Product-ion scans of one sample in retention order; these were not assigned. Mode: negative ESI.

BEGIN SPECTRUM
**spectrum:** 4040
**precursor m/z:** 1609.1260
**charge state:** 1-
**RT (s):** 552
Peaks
279.2330 / 100
280.2365 / 20
766.5386 / 9
767.5423 / 7
168.0424 / 2
504.3088 / 2
END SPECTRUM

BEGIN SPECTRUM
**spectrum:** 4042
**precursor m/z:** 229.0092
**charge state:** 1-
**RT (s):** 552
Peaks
229.0091 / 100
END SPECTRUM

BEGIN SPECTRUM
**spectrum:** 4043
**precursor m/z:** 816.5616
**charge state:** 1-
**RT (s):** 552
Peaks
303.2329 / 100
305.2486 / 73
279.2330 / 66
168.0424 / 19
78.9579 / 18
60.9989 / 14
60.9959 / 11
703.6232 / 10
59.0128 / 10
366.2801 / 9
END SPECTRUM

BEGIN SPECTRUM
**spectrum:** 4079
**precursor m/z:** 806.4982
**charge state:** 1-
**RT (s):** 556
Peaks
255.2333 / 100
152.9951 / 54
78.9578 / 31
391.2267 / 18
60.9988 / 16
704.6631 / 13
106.9996 / 10
690.7279 / 9
264.7923 / 8
END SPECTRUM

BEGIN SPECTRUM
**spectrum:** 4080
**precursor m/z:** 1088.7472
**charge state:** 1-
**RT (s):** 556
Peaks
197.1292 / 100
143.1183 / 86
155.0816 / 64
1088.7443 / 62
186.1244 / 59
893.6190 / 53
515.4218 / 48
910.0829 / 43
282.1802 / 43
1035.3975 / 41
END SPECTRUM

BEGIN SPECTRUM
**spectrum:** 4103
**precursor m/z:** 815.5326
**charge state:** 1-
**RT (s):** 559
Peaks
255.2329 / 100
75.0078 / 30
60.9969 / 15
113.0231 / 12
279.2356 / 10
708.5259 / 9
815.5356 / 8
85.0278 / 8
183.7867 / 7
363.4197 / 7
END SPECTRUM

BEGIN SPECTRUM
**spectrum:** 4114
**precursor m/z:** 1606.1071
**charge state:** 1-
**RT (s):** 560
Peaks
255.2329 / 100
277.2173 / 90
327.2326 / 37
283.2440 / 21
740.5222 / 20
790.5381 / 18
224.0688 / 9
279.2322 / 8
480.3085 / 8
711.9409 / 7
END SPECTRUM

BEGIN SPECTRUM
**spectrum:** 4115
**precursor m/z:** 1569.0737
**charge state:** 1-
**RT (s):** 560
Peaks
301.2161 / 100
281.2490 / 88
279.2321 / 72
303.2337 / 61
255.2306 / 19
763.5024 / 18
257.2263 / 18
304.2375 / 17
713.2940 / 16
1232.7644 / 12
END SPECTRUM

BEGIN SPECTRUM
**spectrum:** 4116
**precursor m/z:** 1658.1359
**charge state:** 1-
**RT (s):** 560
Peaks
255.2332 / 100
327.2320 / 60
279.2316 / 41
256.2367 / 32
305.2479 / 25
791.5409 / 24
283.2433 / 22
328.2337 / 19
790.5308 / 16
792.5512 / 14
END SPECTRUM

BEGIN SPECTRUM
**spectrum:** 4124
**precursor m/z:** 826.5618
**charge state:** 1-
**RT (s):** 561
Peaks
279.2330 / 100
281.2481 / 19
277.2162 / 11
61.0023 / 8
711.0825 / 8
61.0053 / 7
629.4095 / 7
658.4312 / 7
710.9562 / 6
305.2503 / 6
END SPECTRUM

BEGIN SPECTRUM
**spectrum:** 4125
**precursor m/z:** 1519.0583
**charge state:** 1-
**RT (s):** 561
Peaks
279.2332 / 100
301.2175 / 44
253.2174 / 41
281.2498 / 38
303.2339 / 32
280.2371 / 29
302.2391 / 15
282.2523 / 12
433.2728 / 11
116.0387 / 10
END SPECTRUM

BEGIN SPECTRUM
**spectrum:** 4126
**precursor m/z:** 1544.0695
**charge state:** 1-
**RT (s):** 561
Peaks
279.2329 / 100
301.2176 / 9
255.2326 / 7
738.5081 / 6
140.0109 / 3
196.0373 / 3
256.2359 / 3
476.2790 / 2
END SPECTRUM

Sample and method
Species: Mus musculus
Acquired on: Thermo Q Exactive HF-X Orbitrap
Method: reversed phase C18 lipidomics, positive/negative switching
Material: liver
Genotype: wild type
Extract: water/methanol/MTBE liquid-liquid partition
Strain: C57BL/6J
Sample: experimental factor(s): p53 +/+
Study: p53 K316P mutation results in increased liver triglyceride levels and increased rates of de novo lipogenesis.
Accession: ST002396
